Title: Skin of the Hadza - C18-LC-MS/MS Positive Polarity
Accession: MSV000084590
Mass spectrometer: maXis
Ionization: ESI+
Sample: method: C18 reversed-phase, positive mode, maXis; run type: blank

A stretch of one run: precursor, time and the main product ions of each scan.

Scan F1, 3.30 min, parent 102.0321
strong (>30%): 79.0171 88.0214 97.0271
medium (5-30%): 84.9582 91.0331 100.0280
weak (<5%): 79.0547 91.8621 99.9108 99.9247

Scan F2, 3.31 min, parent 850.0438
strong (>30%): 369.0225 466.4324 544.9628 563.9598 675.9749 807.9994 808.9847 809.0245
medium (5-30%): 143.0531 205.1182 310.8683 319.9283 347.9854 355.9037 405.8848 409.9806 461.9860 502.8947 549.9869 610.7417 622.7842 655.9713 677.9671 682.9250 736.0853 750.7213 758.8544 813.1365

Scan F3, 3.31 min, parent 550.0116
strong (>30%): 133.9790 172.9569 239.0786 264.0844 273.0047 319.9176 319.9922 333.2140 344.9582 358.2367 402.8703 405.1961 434.7844 444.2501 458.9953 459.9371 461.4904 478.7457 492.3879 493.0720 508.9317 510.0087 518.9918 520.0250 526.9894 529.1047 531.5130 536.8525

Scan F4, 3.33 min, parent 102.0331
strong (>30%): 79.0165 88.0215 97.0277
medium (5-30%): 79.0034 88.0381 90.0379 91.0103 100.0292
weak (<5%): 90.8813

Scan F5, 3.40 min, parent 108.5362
strong (>30%): 87.0048 95.0274 97.9903

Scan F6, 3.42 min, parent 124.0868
strong (>30%): 99.0163 100.0318 109.0287 112.0345 124.0875
medium (5-30%): 82.0217 84.9592

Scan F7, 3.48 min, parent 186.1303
strong (>30%): 99.0658 121.0542 126.8981 127.0946 128.0969 143.9969 145.1042 146.1101 163.1144 164.1110 180.0178 186.1303
medium (5-30%): 76.9998 83.0405 101.9621 105.0569 126.9877 127.9732 141.0884 162.9984 163.0188 169.0905 176.0664 177.0174 178.1328 181.0155 181.1232 182.0093

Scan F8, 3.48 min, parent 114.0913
strong (>30%): 114.0899
medium (5-30%): 97.0694 104.0181

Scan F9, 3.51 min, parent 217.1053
strong (>30%): 158.0785 217.1042
medium (5-30%): 134.0187 134.9779 137.9648 144.0007 145.1027 151.9780 164.9662 185.9624 190.0405 194.9366 206.0812 207.0728

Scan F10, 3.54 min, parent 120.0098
strong (>30%): 90.0189 96.9909 97.0263 97.9909 106.0290 113.9668 120.0133
medium (5-30%): 79.0227 109.0349
weak (<5%): 91.0917

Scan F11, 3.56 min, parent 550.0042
strong (>30%): 129.1024 167.9367 172.1001 229.9176 247.9368 250.9132 303.1241 304.8607 309.8380 342.8856 384.7534 395.4854 398.1825 408.2026 442.8300 449.5156 452.7037 469.0201 485.7656 510.0169 511.8729 515.2701 519.0248 519.5075 524.9733 526.9932 533.5125 544.1223

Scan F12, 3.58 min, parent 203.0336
strong (>30%): 98.9869 99.9804 121.0981 123.0797 143.9988 144.0752 156.9960 157.9691 162.0092 162.9734 163.0063 163.0292 163.8756 171.0145 179.9768 180.1235 199.0027 200.0334
medium (5-30%): 142.9771 160.9693 181.0158 184.1590

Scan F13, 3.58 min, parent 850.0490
strong (>30%): 227.9297 228.9153 234.9863 247.9297 248.9168 249.9059 253.0872 319.9249 412.9370 431.9372 454.9580 504.3987 532.9673 576.8231 600.8282 636.0273 655.9667 663.4067 681.7415 685.6248 696.0656 702.7590 716.5292 739.8124 804.0801 807.9960 813.1880 850.0541

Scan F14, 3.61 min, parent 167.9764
strong (>30%): 84.9586 97.9608 125.9855 144.9619 167.9780
medium (5-30%): 125.0860 126.9631 143.9978 145.0048 151.1130 162.0074 165.0636
weak (<5%): 134.1364

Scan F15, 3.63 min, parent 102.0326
strong (>30%): 88.0226
medium (5-30%): 79.0154 80.0136 81.9981 89.0255 91.0289 98.0273

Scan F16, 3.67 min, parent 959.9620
strong (>30%): 596.2299 798.8095 959.9647
medium (5-30%): 393.2267 520.6497 546.9452 578.7281 618.8644 636.0254 654.2295 678.7422 679.9860 698.3156 725.2976 732.4741 789.6318 805.4764 815.7673 823.7651 839.9930 842.6227 860.3927 902.0157 910.6586 922.0093 922.7217 931.9972 949.3757

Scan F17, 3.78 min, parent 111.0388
strong (>30%): 87.0053 88.0211 97.0275 99.0129
medium (5-30%): 79.0211 88.0008 89.9418 96.0087 96.0282 97.1145 98.0179 100.0303 100.9827 104.8695 106.0292 109.0393

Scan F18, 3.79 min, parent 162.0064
strong (>30%): 89.0071 120.9821 121.9703 127.0976 128.0452 138.9828 139.9858 142.9817 143.9987 145.0025 150.0079 162.0101
medium (5-30%): 142.1011 149.0646 159.0603 160.0674
weak (<5%): 136.0336

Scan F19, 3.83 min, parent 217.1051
strong (>30%): 126.0129 153.9764 158.0804 159.0629 217.1060
medium (5-30%): 130.0827 133.9639 135.0985 139.1095 139.9738 147.9817 151.9845 154.9401 157.9540 170.0927 172.1343 174.9946 185.0018 194.9566 195.9684 201.1117

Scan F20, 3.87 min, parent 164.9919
strong (>30%): 123.0928 124.0565 124.0874 125.0283 139.9808 141.9749 141.9945 143.9940
medium (5-30%): 145.0648

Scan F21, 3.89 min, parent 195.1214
strong (>30%): 108.0720 131.9510 136.0745 141.9732 153.9492
medium (5-30%): 129.0733 139.0837 148.9773 171.9569

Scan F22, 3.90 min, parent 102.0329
strong (>30%): 88.0224
medium (5-30%): 79.0169 80.9451 84.9613 91.0009 91.0267 97.0288 100.0321
weak (<5%): 80.0247 87.9953

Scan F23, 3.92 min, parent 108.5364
strong (>30%): 87.0028 96.0113 96.9579 97.0287 97.9960 98.1282
medium (5-30%): 99.9167 106.0354

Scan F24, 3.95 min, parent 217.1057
strong (>30%): 169.9944 217.1045
medium (5-30%): 135.9318 153.9765 159.9696 162.1445 169.9451 173.0827 191.9868 194.9652

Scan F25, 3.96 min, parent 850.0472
strong (>30%): 359.9514 808.0061 809.0081 809.9998
medium (5-30%): 83.0208 123.9437 141.0061 237.9398 299.9212 347.2334 369.8484 374.0624 405.9334 411.0204 438.8864 444.9214 468.8406 546.8774 674.8655 675.9666 693.9694 713.4781 723.9622 726.7037 731.2128 760.1157 808.0566 829.0206

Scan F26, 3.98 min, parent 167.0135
strong (>30%): 84.9601 106.0397 120.9823 122.8351 124.0848 125.9881 144.0020 149.0868 162.0080
medium (5-30%): 80.9452 125.9528 126.9880 143.8440 143.9370 144.9621 149.9644

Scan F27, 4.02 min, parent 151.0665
strong (>30%): 84.9596 89.0561 107.0844 128.0186 128.0501 129.0487 133.9688 140.0588 146.0654
medium (5-30%): 126.9859 132.0084

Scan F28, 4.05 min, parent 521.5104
strong (>30%): 172.0981 177.9796 186.9869 227.9271 246.9263 254.8398 306.1199 327.2211 331.8045 347.3746 349.9324 370.9623 373.9129 395.3604 399.9077 401.4479 404.2492 404.4890 450.0571 450.1414 454.4882 455.7012 460.7018 479.0253 481.9059 498.5090 499.5353 507.5076

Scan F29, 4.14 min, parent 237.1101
strong (>30%): 83.0188 128.9896 134.0558 134.9482 140.9988 163.0772 178.9990 193.0844 195.9098 210.0766 213.9616 230.0113 237.1108
medium (5-30%): 84.9557 123.0817 125.0327 196.0378 201.0129 214.0634 220.1714 231.0890 233.0698
weak (<5%): 131.1073 165.8308

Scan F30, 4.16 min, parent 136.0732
strong (>30%): 136.0735
medium (5-30%): 117.0026 124.0588 133.0565

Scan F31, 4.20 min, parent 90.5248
strong (>30%): 88.0220
medium (5-30%): 79.0168 79.5167 82.3210 88.5237 90.5247
weak (<5%): 78.4494 79.7047 79.8059

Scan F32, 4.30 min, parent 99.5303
strong (>30%): 79.0174 88.0216 97.0266

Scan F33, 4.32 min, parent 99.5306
strong (>30%): 80.0030 82.0144 88.0217 97.0065 97.0261
medium (5-30%): 96.0064

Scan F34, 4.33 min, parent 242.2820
strong (>30%): 100.1172 107.9641 121.0495 129.0547 139.0222 153.0496 157.9409 177.9758 179.1821 181.1595 197.9907 201.0010 209.1147 213.0662 216.0454 221.9918 222.8843 226.1836 227.1610 229.1310 238.0552
medium (5-30%): 86.8943 149.9028 173.8333 219.0070 221.8555 239.9301

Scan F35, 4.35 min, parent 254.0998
strong (>30%): 172.1046 214.1212
medium (5-30%): 133.0882 187.1193 192.9460 193.8833 194.9978 196.9433 211.9565 212.0086 213.0085 214.1649 215.1216 216.0545 230.9134 232.1295 235.1380 236.7689 237.2096 239.1457 254.0982

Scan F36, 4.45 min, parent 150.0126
strong (>30%): 138.9074 140.0038

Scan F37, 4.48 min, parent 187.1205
strong (>30%): 95.0158 98.9571 101.0667 102.9684 124.9549 141.9613 146.9940 162.0076 163.1210 164.0384 165.0841 168.1741 170.0459 172.9542 174.9077 181.1280 181.9450 187.1216
medium (5-30%): 145.1031 146.1035 153.9911 178.0056

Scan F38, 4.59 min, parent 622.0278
strong (>30%): 83.0207 196.1076 336.9152 336.9481 349.1436 441.8439 540.0063 565.0464 622.0214
medium (5-30%): 254.9154 267.9465 270.0040 284.0870 293.8608 305.1287 355.9151 363.0583 371.0266 400.8855 415.9887 430.0013 431.8668 455.9882 534.7725 551.7510 562.9170 576.8324 620.3556

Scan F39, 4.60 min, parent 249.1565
strong (>30%): 136.0717 137.0801 154.0872
medium (5-30%): 136.0915 153.0573 178.9351 193.1257 202.9285 204.0431 205.0013 209.1238 211.8091 215.9466 220.0327 224.9430 226.9369 229.0684 238.9124 238.9861 249.1580
weak (<5%): 221.2346

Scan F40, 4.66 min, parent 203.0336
strong (>30%): 83.0224 84.9594 97.9844 125.1305 130.0826 143.9996 144.9854 156.0854 159.0552 160.9836 162.0086 171.9751 172.0898 178.9928 179.9952 180.0204 180.2087 183.0731 183.1673 185.9980 196.9854
medium (5-30%): 128.9828

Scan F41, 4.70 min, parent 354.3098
strong (>30%): 292.2588 354.3120
medium (5-30%): 91.0540 125.0283 143.9916 183.1566 202.1110 208.1763 213.8978 223.1077 238.1848 245.2321 257.2283 268.2166 275.2266 276.2632 282.2821 283.2831 292.9208 295.2802 303.2249 307.9550 315.0255 320.2646 321.2632 325.9484 337.2034 337.2878

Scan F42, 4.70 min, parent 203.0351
strong (>30%): 84.9576 97.9904 101.0607 111.9884 116.0003 116.9960 130.0599 143.1126 144.0011 152.9911 160.9699 162.0083 162.9986 164.0104 180.0138 181.0077 197.0106

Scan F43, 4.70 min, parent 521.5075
strong (>30%): 118.9916 278.9365 300.9477 313.9888 324.8724 335.2385 360.8152 362.9180 396.4592 398.3854 400.3557 408.9265 410.0249 410.8828 421.0564 424.0235 426.1509 440.2029 442.8180 450.7015 458.7908 460.0138 498.4948 507.4865 510.5161
medium (5-30%): 281.0823 464.1936 509.9772

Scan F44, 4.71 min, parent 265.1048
strong (>30%): 144.9953 195.0815 265.1031
medium (5-30%): 91.0502 136.0717 145.0600 164.0079 184.9503 185.1288 198.0613 210.1027 213.9181 216.0228 224.0590 228.9753 229.0204 238.8419 242.0636 261.0850
weak (<5%): 136.1473 183.1351 214.9604

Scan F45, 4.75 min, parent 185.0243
strong (>30%): 84.9581 101.9623 123.1173 125.9863 127.1113 137.0119 143.9959 153.0208 158.0167 161.9877 162.0155 163.1162 170.9367 174.9711 179.0127 180.0193 181.0214
medium (5-30%): 173.1298

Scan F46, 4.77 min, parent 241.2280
strong (>30%): 85.0971 135.0895 197.0362 204.9422 220.0363 230.9778 241.2273
medium (5-30%): 172.0981 177.0603
weak (<5%): 171.0278

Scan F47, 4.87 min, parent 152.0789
strong (>30%): 107.0640 114.0391 117.0030 120.0572 128.0076 129.0173 129.0585 141.0773 147.0284 150.0713 152.0798
medium (5-30%): 89.0563 97.9947 109.9594 118.0527 124.0880

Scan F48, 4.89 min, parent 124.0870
strong (>30%): 91.0259 124.0870

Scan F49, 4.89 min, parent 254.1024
strong (>30%): 84.9579 96.0072 133.0845 137.1379 139.1100 149.0143 151.1138 157.1261 162.0108 167.9918 172.0986 177.1321 194.1116 197.0059 212.0157 214.1284 221.0791 231.9765 237.1529 239.1535 240.1413 254.1045
medium (5-30%): 196.1028 234.9383 237.2172
weak (<5%): 93.0880 105.0106 240.2369

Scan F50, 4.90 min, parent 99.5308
strong (>30%): 86.9999 88.0238 94.8632 97.0268 98.0164
medium (5-30%): 79.0179 90.0082

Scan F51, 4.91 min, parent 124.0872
strong (>30%): 124.0890
medium (5-30%): 100.0344 102.9507 107.0517 109.0336 113.0497 114.0094 115.0520 121.9402
